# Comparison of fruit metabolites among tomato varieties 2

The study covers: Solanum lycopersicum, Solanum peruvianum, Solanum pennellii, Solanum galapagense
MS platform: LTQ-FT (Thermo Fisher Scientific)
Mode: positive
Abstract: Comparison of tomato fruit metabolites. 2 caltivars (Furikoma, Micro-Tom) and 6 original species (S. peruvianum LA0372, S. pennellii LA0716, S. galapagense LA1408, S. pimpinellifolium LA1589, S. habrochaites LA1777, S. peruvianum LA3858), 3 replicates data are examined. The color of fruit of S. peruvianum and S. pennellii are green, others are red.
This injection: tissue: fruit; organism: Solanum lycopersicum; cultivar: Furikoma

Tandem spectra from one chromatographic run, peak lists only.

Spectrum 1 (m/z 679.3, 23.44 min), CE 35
strong (>30%): 647.2 522.2
medium (5-30%): 464.2 490.2 629.2 508.0 643.2 611.2
weak (<5%): 401.2 603.2

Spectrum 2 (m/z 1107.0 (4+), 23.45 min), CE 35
strong (>30%): 1437.9 1400.2
medium (5-30%): 1074.3 1078.6 1070.0 1431.8 1067.5 1426.4 1394.3 1071.7

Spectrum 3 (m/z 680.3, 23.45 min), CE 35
strong (>30%): 648.2
medium (5-30%): 523.1 630.1 465.2 491.2 647.5 644.2 522.2 509.1 612.2

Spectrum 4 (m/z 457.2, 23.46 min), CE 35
strong (>30%): 439.0 209.1 191.2 421.0
medium (5-30%): 151.2 395.2
weak (<5%): 412.1 133.1 173.2 163.2

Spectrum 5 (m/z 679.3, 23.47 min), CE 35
strong (>30%): 647.2
medium (5-30%): 522.2 464.2 490.2 629.2 643.2 508.0
weak (<5%): 611.1 603.3 401.2

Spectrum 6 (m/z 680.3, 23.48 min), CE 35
strong (>30%): 648.2
medium (5-30%): 523.2 630.2 465.2 491.1 644.1 522.2 509.1 612.2 464.1

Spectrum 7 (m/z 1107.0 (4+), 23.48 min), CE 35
strong (>30%): 1437.8 1400.3
medium (5-30%): 1078.6 1074.3 1069.8 1431.8 1071.6 1394.3 1432.5 1362.2

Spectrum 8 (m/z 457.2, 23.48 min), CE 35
strong (>30%): 438.9 191.2 209.1
medium (5-30%): 421.2 133.1
weak (<5%): 420.6 429.3

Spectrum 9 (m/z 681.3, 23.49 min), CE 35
strong (>30%): 649.2
medium (5-30%): 524.2 631.2 523.3 466.2 492.1 465.2 645.2 510.2 613.2

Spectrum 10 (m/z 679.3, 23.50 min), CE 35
strong (>30%): 647.2 522.2
medium (5-30%): 464.2 490.2 629.2 508.1 643.2 611.2
weak (<5%): 401.1 603.2

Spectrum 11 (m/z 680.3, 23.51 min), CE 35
strong (>30%): 648.1
medium (5-30%): 523.1 465.2 491.1 630.3 522.2 644.1 612.1 604.1 509.1

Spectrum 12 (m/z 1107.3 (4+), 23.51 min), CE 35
strong (>30%): 1437.9 1074.5 1400.2
medium (5-30%): 1078.8 1067.5 1432.4 1394.7 1071.9 1069.9 1419.4

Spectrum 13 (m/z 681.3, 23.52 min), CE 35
strong (>30%): 649.1
medium (5-30%): 524.1 631.3 523.2 466.2 492.2 645.1 465.2
weak (<5%): 491.2 613.4

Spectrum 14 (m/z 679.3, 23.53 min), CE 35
strong (>30%): 647.2 522.2
medium (5-30%): 464.3 490.1 629.3 508.0 643.2 611.2
weak (<5%): 603.3 401.1

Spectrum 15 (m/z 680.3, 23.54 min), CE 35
strong (>30%): 648.1
medium (5-30%): 523.1 465.3 630.3 522.4 491.2 644.3 509.1
weak (<5%): 612.4 604.2

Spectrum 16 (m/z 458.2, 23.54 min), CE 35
strong (>30%): 440.0
medium (5-30%): 192.1 422.1 210.1 209.1 190.9
weak (<5%): 396.2 399.2 430.3 441.0

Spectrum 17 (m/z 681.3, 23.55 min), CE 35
strong (>30%): 649.1
medium (5-30%): 524.1 631.3 523.1 492.3 466.4
weak (<5%): 491.2 465.2 605.3 510.1

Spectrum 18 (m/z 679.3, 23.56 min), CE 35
strong (>30%): 647.2 522.1
medium (5-30%): 464.3 490.1 629.2 508.1 643.1
weak (<5%): 603.3 611.2 401.2

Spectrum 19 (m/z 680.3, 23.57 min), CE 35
strong (>30%): 648.2
medium (5-30%): 523.2 465.2 630.2 491.2 644.3 612.2 647.4 522.1 509.1

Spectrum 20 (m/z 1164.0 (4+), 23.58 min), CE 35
strong (>30%): 1475.8 1476.7 1513.4 1135.3
medium (5-30%): 1514.2 1130.8 1419.5 1508.1 1470.0 1400.3

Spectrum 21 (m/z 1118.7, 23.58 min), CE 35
strong (>30%): 1100.6 1046.4 1091.5 938.2 487.0 978.1 1074.6 1023.8 982.0
medium (5-30%): 998.2

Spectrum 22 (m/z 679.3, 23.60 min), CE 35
strong (>30%): 647.1 522.1
medium (5-30%): 464.3 629.2 490.3 508.0 619.1 643.3 611.2
weak (<5%): 587.3

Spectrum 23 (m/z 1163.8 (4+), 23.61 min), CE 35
strong (>30%): 1476.3 1475.6 1513.4 1135.1
medium (5-30%): 1507.6 1469.6 1130.6 1419.3 1470.6 1107.6

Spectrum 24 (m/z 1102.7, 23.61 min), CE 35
strong (>30%): 666.3 665.2 1084.5
medium (5-30%): 648.3 1044.5 647.4 485.1 486.2 971.4 892.3

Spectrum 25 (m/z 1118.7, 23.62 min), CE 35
strong (>30%): 1077.0 1016.8 931.0 1102.1 982.2 989.4 681.0 1100.4
medium (5-30%): 470.0 647.3

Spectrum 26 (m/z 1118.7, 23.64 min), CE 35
strong (>30%): 829.3 911.1 894.4 1100.0 956.4 809.5
medium (5-30%): 957.5 484.0

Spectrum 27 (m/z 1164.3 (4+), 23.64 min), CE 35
strong (>30%): 1476.2 1513.4 1135.3
medium (5-30%): 1475.3 1130.8 1437.7 1514.3 1469.7 1419.6 1507.4

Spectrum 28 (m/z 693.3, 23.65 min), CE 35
strong (>30%): 661.2 536.1
medium (5-30%): 633.2 504.2 643.1 478.2 601.2 657.2 522.0 625.3

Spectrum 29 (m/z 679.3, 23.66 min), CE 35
strong (>30%): 647.2 522.2
medium (5-30%): 464.2 629.1 619.3 490.2 508.0 587.2 643.3 611.1

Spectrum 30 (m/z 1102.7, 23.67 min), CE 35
strong (>30%): 666.2 665.2 1084.6
medium (5-30%): 1044.4 648.4 486.4 647.2 485.3 608.3 989.4

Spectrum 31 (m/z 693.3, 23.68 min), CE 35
strong (>30%): 661.1 536.2
medium (5-30%): 478.3 633.2 504.2 643.2 601.1 522.1 657.1
weak (<5%): 675.1

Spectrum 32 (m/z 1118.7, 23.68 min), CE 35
strong (>30%): 666.3 955.9 715.6 1086.0
medium (5-30%): 870.1

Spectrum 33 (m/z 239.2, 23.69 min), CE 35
strong (>30%): 133.1 221.1 227.3 131.2 229.8
medium (5-30%): 211.3 193.2 161.2 97.0 134.8

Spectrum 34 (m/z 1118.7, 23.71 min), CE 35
strong (>30%): 801.4 827.4

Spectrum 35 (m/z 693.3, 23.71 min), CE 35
strong (>30%): 661.2 536.1
medium (5-30%): 478.2 504.2 643.2 633.1 601.2 522.0 625.2 675.2

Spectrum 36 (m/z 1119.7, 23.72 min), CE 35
strong (>30%): 1087.4 1101.3
medium (5-30%): 838.6 1086.4

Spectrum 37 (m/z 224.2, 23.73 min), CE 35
strong (>30%): 207.1 208.2
medium (5-30%): 183.0 206.2 197.2 167.9 196.6 178.2 182.1 160.0

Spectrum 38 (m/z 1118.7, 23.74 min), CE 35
strong (>30%): 667.2 646.2 1118.5 1064.7 1100.5
medium (5-30%): 920.5

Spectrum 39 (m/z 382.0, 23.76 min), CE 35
strong (>30%): 314.0
medium (5-30%): 313.3

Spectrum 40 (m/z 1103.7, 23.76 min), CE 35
strong (>30%): 666.3 667.1 1085.4
medium (5-30%): 1045.3 649.4 648.1 1074.5 608.6 514.3 778.1

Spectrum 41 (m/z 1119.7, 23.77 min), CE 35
strong (>30%): 988.8 1101.3 894.8
medium (5-30%): 732.1 353.0

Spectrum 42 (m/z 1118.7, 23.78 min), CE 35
strong (>30%): 1074.6 747.2 1100.3
medium (5-30%): 912.5

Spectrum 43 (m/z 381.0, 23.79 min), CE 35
strong (>30%): 313.0
medium (5-30%): 312.0

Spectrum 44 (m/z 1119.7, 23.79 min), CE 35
strong (>30%): 939.4

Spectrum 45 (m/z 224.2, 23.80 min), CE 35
strong (>30%): 207.1 183.1
medium (5-30%): 208.1 196.9 206.1 160.8 189.1
weak (<5%): 193.0 175.2 165.1

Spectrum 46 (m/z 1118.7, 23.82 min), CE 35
strong (>30%): 963.4 622.5
medium (5-30%): 776.7

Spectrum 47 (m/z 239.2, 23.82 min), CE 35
strong (>30%): 221.2 203.9 133.2 195.1 208.2 169.1 143.1 196.2 203.1 198.1

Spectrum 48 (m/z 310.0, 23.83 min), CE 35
strong (>30%): 282.0 246.0 267.9
medium (5-30%): 244.0 204.0 247.2 202.1
weak (<5%): 177.1 245.1 209.2

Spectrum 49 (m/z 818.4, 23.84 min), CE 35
strong (>30%): 786.6 736.5 680.0 778.1
medium (5-30%): 666.0 777.4 722.5 801.0 744.3 472.2

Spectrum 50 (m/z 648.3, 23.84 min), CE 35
strong (>30%): 409.3 612.3 639.4 624.4 529.1 486.4 552.5 630.3 600.1 542.5

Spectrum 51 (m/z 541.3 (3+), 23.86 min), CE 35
strong (>30%): 736.5
medium (5-30%): 491.5 509.7 525.7
weak (<5%): 498.0 737.4

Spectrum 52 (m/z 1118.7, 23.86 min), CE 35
strong (>30%): 1085.2 938.2 1118.8
medium (5-30%): 576.3 916.4 484.1

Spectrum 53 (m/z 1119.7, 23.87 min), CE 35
strong (>30%): 1087.2 1097.5
medium (5-30%): 859.5 884.5

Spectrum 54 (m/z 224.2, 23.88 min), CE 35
strong (>30%): 207.0
medium (5-30%): 182.9 208.1 197.0 178.2 161.0
weak (<5%): 188.9

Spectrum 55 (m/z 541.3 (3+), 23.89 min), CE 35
strong (>30%): 736.5
medium (5-30%): 491.3 509.7 525.6
weak (<5%): 680.1

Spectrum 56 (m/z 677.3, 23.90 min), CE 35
strong (>30%): 540.2 522.4 629.3 428.3 659.7 515.5 639.2 419.0
medium (5-30%): 628.6 635.9

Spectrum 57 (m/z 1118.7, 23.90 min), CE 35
strong (>30%): 1024.3
medium (5-30%): 1091.8 958.4 907.8 1020.8 1086.3 973.7 560.6
weak (<5%): 1075.5

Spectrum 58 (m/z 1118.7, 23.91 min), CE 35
strong (>30%): 827.2 1041.9

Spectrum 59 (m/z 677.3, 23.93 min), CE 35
strong (>30%): 659.4 658.7 645.2 667.9 273.4
medium (5-30%): 633.2 466.1 317.2 623.2 517.5

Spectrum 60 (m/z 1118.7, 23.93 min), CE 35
strong (>30%): 1100.7 1117.2 938.5 1091.0 1074.6
